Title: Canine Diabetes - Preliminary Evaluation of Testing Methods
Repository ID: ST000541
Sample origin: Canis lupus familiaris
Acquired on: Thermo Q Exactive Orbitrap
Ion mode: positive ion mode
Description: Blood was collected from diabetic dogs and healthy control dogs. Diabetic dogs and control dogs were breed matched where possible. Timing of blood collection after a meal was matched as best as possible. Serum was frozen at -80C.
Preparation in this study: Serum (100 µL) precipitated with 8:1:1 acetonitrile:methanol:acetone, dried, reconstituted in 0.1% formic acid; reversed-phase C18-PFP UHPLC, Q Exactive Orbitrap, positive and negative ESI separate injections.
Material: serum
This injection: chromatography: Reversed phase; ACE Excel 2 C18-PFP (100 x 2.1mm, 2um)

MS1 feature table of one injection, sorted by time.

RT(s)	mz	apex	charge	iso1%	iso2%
894	351.3285	2.3e5	-	-	-
895	92.5031	2.6e5	-	-	-
895	275.2572	2.3e5	-	-	-
895	482.4040	1.7e5	1	32	-
895	70.9910	1.7e5	-	-	-
895	350.3254	1.0e6	-	-	-
895	89.5066	5.5e5	-	-	-
895	333.2986	4.1e5	1	22	-
896	355.2807	4.7e5	-	-	-
896	111.0507	2.5e5	-	-	-
896	510.3906	1.8e5	-	-	-
897	81.0447	3.7e5	-	-	-
897	87.0916	2.0e5	-	-	-
897	304.2981	2.9e5	1	22	-
897	81.5203	2.7e5	-	-	-
897	110.9891	2.6e5	-	-	-
897	299.2561	2.3e5	-	-	-
897	108.5176	2.2e5	-	-	-
897	922.8578	1.7e5	-	-	-
897	574.5750	1.6e5	1	53	-
897	120.0253	9.2e5	-	-	-
897	84.0576	2.0e5	-	-	-
898	71.0853	3.6e5	-	-	-
898	87.0552	2.4e5	-	-	-
898	111.0385	5.7e5	-	-	-
898	121.0230	3.7e5	-	-	-
898	92.5030	2.4e5	-	-	-
898	91.0081	2.9e5	-	-	-
898	802.5354	1.7e5	1	57	-
898	91.0054	1.6e5	-	-	-
899	111.5187	8.6e5	-	-	-
899	70.9910	1.8e5	-	-	-
899	90.5258	3.7e5	-	-	-
899	95.0604	2.1e5	-	-	-
900	111.0524	2.4e5	-	-	-
900	242.6776	2.1e5	-	-	-
900	831.5712	4.5e5	-	-	-
900	87.0916	2.1e5	-	-	-
900	110.0233	3.2e5	-	-	-
900	89.5065	5.2e5	-	-	-
900	97.0760	4.2e5	-	-	-
901	74.0600	4.6e5	-	-	-
901	81.5203	3.1e5	-	-	-
901	91.0083	3.1e5	-	-	-
901	89.0081	5.2e5	-	-	-
901	140.0815	3.5e5	-	-	-
901	123.0794	1.7e5	-	-	-
902	113.0706	7.2e5	-	-	-
902	199.1685	4.0e5	1	13	-
902	110.9901	2.7e5	-	-	-
902	172.1329	2.4e5	-	-	-
902	111.1165	2.3e5	-	-	-
902	128.1179	4.3e5	-	-	-
902	242.1785	1.9e5	-	-	-
902	81.5203	2.7e5	-	-	-
902	70.9909	1.6e5	-	-	-
902	87.0552	2.2e5	-	-	-
902	419.7471	2.0e5	-	-	-
904	89.5066	5.4e5	-	-	-
904	91.0083	3.3e5	-	-	-
905	90.5258	2.9e5	-	-	-
905	92.5031	2.5e5	-	-	-
905	70.9910	1.7e5	-	-	-
905	299.2567	1.6e5	-	-	-
905	89.0080	4.7e5	-	-	-
905	394.3516	3.5e5	1	25	-
905	81.5204	2.5e5	-	-	-
905	87.0553	1.8e5	-	-	-
906	830.5678	7.1e5	-	-	-
906	89.0081	5.0e5	-	-	-
906	366.2265	1.6e5	-	-	-
906	349.1998	2.9e5	-	-	-
906	371.1817	2.9e5	1	20	-
907	149.0229	1.7e5	-	-	-
908	300.2888	4.1e5	1	23	-
908	181.9878	3.6e5	-	-	-
908	650.4378	3.6e5	1	39	-
908	90.5258	3.0e5	-	-	-
908	92.5031	2.7e5	-	-	-
908	89.5066	5.4e5	-	-	-
909	81.5204	2.3e5	-	-	-
909	110.9901	2.8e5	-	-	-
909	81.5204	2.5e5	-	-	-
910	109.0225	3.1e5	-	-	-
910	280.2626	2.3e5	1	24	-
911	89.0081	4.9e5	-	-	-
911	125.0959	4.5e5	-	-	-
912	443.2393	3.0e5	1	29	-
912	438.2839	2.5e5	1	29	-
912	279.1584	2.0e5	1	21	-
912	81.0447	4.2e5	-	-	-
912	87.0916	2.0e5	-	-	-
913	538.3856	2.3e5	-	-	-
913	89.5066	4.0e5	-	-	-
914	89.0081	4.6e5	-	-	-
914	92.5031	2.5e5	-	-	-
914	407.2781	7.1e5	1	28	-
914	429.2602	4.0e5	1	31	-
914	149.0229	2.4e5	-	-	-
914	424.3048	1.7e5	1	28	-
914	81.5204	2.4e5	-	-	-
916	81.5204	2.3e5	-	-	-
916	70.9910	1.7e5	-	-	-
916	87.0916	1.8e5	-	-	-
916	338.3405	1.8e5	1	29	-
917	89.5066	4.6e5	-	-	-
917	356.3511	2.6e5	1	27	-
917	247.1315	1.6e5	2	33	-
917	355.2829	3.1e5	-	-	-
918	81.5204	2.4e5	-	-	-
918	623.4098	1.7e5	1	24	-
919	81.0447	4.5e5	-	-	-
919	91.0084	3.8e5	-	-	-
919	87.0553	1.9e5	-	-	-
919	89.5066	4.7e5	-	-	-
919	92.5031	2.8e5	-	-	-
920	89.0080	4.6e5	-	-	-
921	622.4065	4.5e5	-	-	-
921	81.5203	1.8e5	-	-	-
922	338.3406	2.0e5	1	25	-
922	356.3512	2.6e5	-	-	-
923	226.1584	3.7e5	1	20	-
924	89.0081	4.5e5	-	-	-
924	92.5031	2.7e5	-	-	-
924	81.5204	2.4e5	-	-	-
925	89.5066	4.3e5	-	-	-
925	678.4325	2.0e5	1	46	-
925	87.0553	1.9e5	-	-	-
925	350.3255	1.9e5	-	-	-
926	89.0081	4.5e5	-	-	-
926	111.0531	2.5e5	-	-	-
926	70.9910	1.9e5	-	-	-
927	87.0916	2.1e5	-	-	-
927	279.2311	1.1e6	1	18	-
927	335.1505	9.3e5	1	20	35
927	754.5364	2.9e5	-	-	-
928	149.0229	1.9e5	-	-	-
928	279.1584	2.0e5	1	21	-
928	407.2779	1.8e5	-	-	-
929	113.0706	8.9e5	-	-	-
929	74.0600	4.9e5	-	-	-
929	97.0760	4.6e5	-	-	-
929	81.0447	4.6e5	-	-	-
929	87.0553	2.1e5	-	-	-
929	89.5066	3.9e5	-	-	-
929	89.0081	3.9e5	-	-	-
930	92.5031	2.7e5	-	-	-
930	110.9895	3.0e5	-	-	-
930	81.5204	2.1e5	-	-	-
930	89.0081	4.0e5	-	-	-
930	91.0084	3.1e5	-	-	-
930	89.5066	4.0e5	-	-	-
932	89.5067	4.2e5	-	-	-
932	89.0081	4.5e5	-	-	-
932	91.0083	3.4e5	-	-	-
932	70.9910	1.7e5	-	-	-
933	81.5204	1.8e5	-	-	-
933	812.6114	2.6e5	-	-	-
934	89.5066	4.4e5	-	-	-
934	89.0081	4.0e5	-	-	-
935	89.0081	4.5e5	-	-	-
936	256.9151	2.2e5	-	-	-
936	89.0081	4.3e5	-	-	-
936	81.5204	2.0e5	-	-	-
937	91.0083	3.3e5	-	-	-
937	89.5066	4.4e5	-	-	-
938	89.0081	4.9e5	-	-	-
938	91.0081	3.1e5	-	-	-
938	81.5204	1.9e5	-	-	-
939	403.3599	3.1e5	-	-	-
939	796.5823	1.6e5	-	-	-
939	89.0081	4.7e5	-	-	-
939	103.0865	1.2e6	1	4	-
939	402.3567	1.2e6	-	-	-
939	128.1180	5.7e5	-	-	-
939	87.0916	3.8e5	-	-	-
939	371.1001	3.6e5	1	31	21
939	87.0553	2.4e5	-	-	-
939	559.1303	2.3e5	1	47	41
939	131.0814	1.8e5	-	-	-
939	115.0862	1.7e5	-	-	-
939	519.1376	1.7e5	-	-	-
939	648.4218	1.6e5	1	37	-
940	554.1747	1.0e6	1	48	35
940	331.1894	2.4e5	1	24	-
940	81.5203	1.9e5	-	-	-
941	111.5188	7.3e5	-	-	-
941	89.0080	4.1e5	-	-	-
941	81.5204	1.9e5	-	-	-
941	91.0083	3.1e5	-	-	-
943	89.0080	4.6e5	-	-	-
943	785.5862	5.9e5	-	-	-
943	110.9901	3.2e5	-	-	-
943	111.5188	7.6e5	-	-	-
944	81.5204	2.0e5	-	-	-
944	329.2464	2.5e5	1	21	8
944	769.5957	1.7e5	-	-	-
944	761.5845	1.8e5	-	-	-
945	811.6017	3.6e5	-	-	-
945	81.5204	1.8e5	-	-	-
945	91.0084	3.7e5	-	-	-
945	436.2302	2.1e5	-	-	-
946	768.5928	3.2e5	-	-	-
946	118.0279	2.9e5	-	-	-
946	270.2783	2.2e5	1	18	-
946	810.5975	7.8e5	-	-	-
947	367.1880	3.4e5	1	24	39
947	70.9910	1.8e5	-	-	-
947	796.5790	1.8e5	-	-	-
948	427.2442	3.8e5	1	30	-
948	127.1115	5.5e5	-	-	-
948	422.2888	5.0e5	-	-	-
948	405.2625	3.3e5	1	29	-
948	435.2314	1.0e6	-	-	-
948	91.0079	3.1e5	-	-	-
948	92.5031	2.9e5	-	-	-
948	837.6114	1.7e5	-	-	-
949	89.5066	4.5e5	-	-	-
949	81.5204	1.9e5	-	-	-
949	100.0138	1.8e5	-	-	-
949	371.3572	2.6e5	-	-	-
949	81.0447	3.9e5	-	-	-
950	284.9101	2.3e5	-	-	-
951	81.0447	4.9e5	-	-	-
951	89.0081	4.3e5	-	-	-
951	114.0163	1.0e6	-	-	-
951	89.5066	4.1e5	-	-	-
951	91.0084	3.7e5	-	-	-
951	81.5204	1.8e5	-	-	-
952	428.3723	4.0e5	-	-	-
952	89.0081	3.9e5	-	-	-
952	89.5066	3.9e5	-	-	-
952	100.0110	1.6e5	-	-	-
953	113.5181	4.0e5	-	-	-
953	81.5204	1.9e5	-	-	-
953	70.9910	1.8e5	-	-	-
953	87.0916	2.9e5	-	-	-
953	74.0600	5.2e5	-	-	-
954	89.0081	4.2e5	-	-	-
955	802.5342	1.9e5	1	53	-
955	352.1770	1.0e6	1	23	38
955	81.0447	4.3e5	-	-	-
955	91.0084	3.5e5	-	-	-
955	70.9910	1.8e5	-	-	-
956	255.2311	1.8e5	-	-	-
956	81.5204	1.9e5	-	-	-
956	89.0081	4.6e5	-	-	-
957	110.9892	3.0e5	-	-	-
957	89.5066	3.8e5	-	-	-
957	363.1611	3.1e5	1	33	-
958	361.1661	8.2e5	-	-	-
958	92.5031	2.7e5	-	-	-
958	485.3591	1.7e5	1	32	-
958	81.0447	4.1e5	-	-	-
959	362.1695	2.1e5	-	-	-
959	113.0705	1.1e6	1	5	-
959	163.0975	1.8e5	-	-	-
959	91.0082	3.1e5	-	-	-
959	92.5031	2.7e5	-	-	-
959	256.2627	1.1e6	1	18	-
959	81.5204	1.6e5	-	-	-
960	89.5066	4.0e5	-	-	-
960	89.0081	3.9e5	-	-	-
960	91.0083	3.3e5	-	-	-
961	315.2520	6.5e5	1	23	-
961	452.2391	2.6e5	1	35	-
961	337.2339	1.7e5	1	23	-
961	92.5031	3.0e5	-	-	-
961	91.0083	3.0e5	-	-	-
962	89.0081	3.7e5	-	-	-
962	128.0817	3.0e5	-	-	-
962	136.0867	1.7e5	-	-	-
962	269.2256	6.2e5	1	25	-
963	110.9910	2.3e5	-	-	-
963	81.0447	3.9e5	-	-	-
963	255.6446	2.9e5	2	28	-
963	89.5066	3.7e5	-	-	-
963	87.0916	2.6e5	-	-	-
963	331.2833	1.8e5	-	-	-
964	110.9891	3.0e5	-	-	-
965	89.0081	4.1e5	-	-	-
965	91.0084	3.3e5	-	-	-
965	89.5066	3.5e5	-	-	-
965	87.0916	2.3e5	-	-	-
966	81.0447	6.0e5	-	-	-
966	111.0509	3.1e5	-	-	-
966	92.5031	3.0e5	-	-	-
966	103.0501	2.6e5	-	-	-
967	89.0080	3.8e5	-	-	-
967	91.0083	3.5e5	-	-	-
967	331.2627	1.9e5	1	25	-
967	428.3723	4.1e5	-	-	-
967	81.5203	1.7e5	-	-	-
968	422.2887	1.7e5	1	28	-
968	127.1115	5.3e5	-	-	-
968	91.0082	3.1e5	-	-	-
968	431.7472	2.5e5	-	-	-
968	101.0344	2.2e5	-	-	-
968	70.9910	1.9e5	-	-	-
968	89.0081	4.0e5	-	-	-
969	91.0083	3.4e5	-	-	-
969	81.5203	1.7e5	-	-	-
970	91.0083	3.2e5	-	-	-
970	81.0447	4.4e5	-	-	-
970	81.5203	1.8e5	-	-	-
971	90.9766	2.0e5	-	-	-
972	84.0637	6.4e5	-	-	-
972	140.0816	4.6e5	-	-	-
973	81.0447	4.5e5	-	-	-
973	140.0679	4.3e5	1	9	-
973	778.5323	1.6e5	1	54	-
973	804.5490	7.1e5	1	47	-
973	802.5342	4.5e5	1	54	-
973	816.5865	1.8e5	1	45	-
973	832.5831	1.1e6	1	52	-
973	856.5807	9.0e5	1	47	21
973	854.5655	3.5e5	1	52	-
973	341.1585	2.2e5	-	-	-
973	281.2467	1.3e6	1	18	-
973	263.2361	5.2e5	1	21	-
974	91.0082	3.1e5	-	-	-
974	111.0537	1.6e5	-	-	-
974	81.5203	1.6e5	-	-	-
975	89.5066	3.4e5	-	-	-
975	89.0080	3.5e5	-	-	-
975	81.5203	1.6e5	-	-	-
975	70.9910	2.0e5	-	-	-
976	92.5031	2.9e5	-	-	-
976	110.9907	2.4e5	-	-	-
977	282.2782	5.3e5	1	20	-
977	89.5066	3.4e5	-	-	-
978	110.9888	3.0e5	-	-	-
979	70.9909	2.0e5	-	-	-
979	165.0906	2.0e5	-	-	-
980	286.2282	4.3e5	1	22	-
980	89.0081	3.6e5	-	-	-
980	423.2498	2.0e5	-	-	-
980	81.5203	1.6e5	-	-	-
981	91.0084	3.4e5	-	-	-
981	92.5031	2.8e5	-	-	-
982	99.0552	8.8e5	1	7	-
982	70.9909	1.6e5	-	-	-
983	89.0080	3.6e5	-	-	-
983	343.2845	1.9e5	-	-	-
983	81.5203	1.9e5	-	-	-
983	92.5031	3.0e5	-	-	-
984	128.1180	6.1e5	-	-	-
984	111.0912	3.9e5	-	-	-
984	153.1132	1.8e5	-	-	-
984	108.0682	1.8e5	-	-	-
985	70.9910	2.1e5	-	-	-
986	110.9895	3.1e5	-	-	-
986	81.0447	5.2e5	-	-	-
986	87.0553	2.2e5	-	-	-
986	149.0818	1.9e5	-	-	-
986	110.0714	1.1e6	1	5	-
986	113.0705	9.9e5	1	6	-
986	126.1024	4.3e5	-	-	-
986	122.0710	4.2e5	1	6	-
986	140.0816	3.7e5	-	-	-
986	87.0916	3.0e5	-	-	-
986	112.0865	2.2e5	-	-	-
986	123.0789	2.1e5	-	-	-
986	108.0683	1.9e5	-	-	-
986	91.0083	3.4e5	-	-	-
986	678.4684	3.3e5	-	-	-
986	90.5258	2.1e5	-	-	-
987	91.0081	3.2e5	-	-	-
987	81.5204	1.6e5	-	-	-
987	89.5066	3.2e5	-	-	-
988	89.0080	3.4e5	-	-	-
988	91.0080	2.8e5	-	-	-
988	256.9151	1.6e5	-	-	-
989	89.5066	3.2e5	-	-	-
989	91.0083	3.7e5	-	-	-
989	89.0080	3.5e5	-	-	-
989	87.0916	2.8e5	-	-	-
989	81.5203	1.8e5	-	-	-
989	284.9099	1.7e5	-	-	-
990	89.0080	3.2e5	-	-	-
990	70.9910	1.8e5	-	-	-
991	89.5066	3.0e5	-	-	-
992	84.0636	5.2e5	-	-	-
992	89.5066	3.2e5	-	-	-
992	432.7463	2.3e5	-	-	-
993	70.9910	1.6e5	-	-	-
994	84.0637	5.8e5	-	-	-
995	81.5203	1.7e5	-	-	-
995	92.5031	2.8e5	-	-	-
996	431.7471	4.3e5	-	-	-
996	70.9910	1.9e5	-	-	-
996	113.0705	1.0e6	1	6	-
996	128.1180	4.6e5	-	-	-
996	140.0816	3.8e5	-	-	-
996	126.1024	3.5e5	-	-	-
997	149.0228	1.9e5	-	-	-
997	391.2831	1.2e6	1	25	5
997	89.0080	3.5e5	-	-	-
997	91.0083	3.5e5	-	-	-
998	81.5203	1.7e5	-	-	-
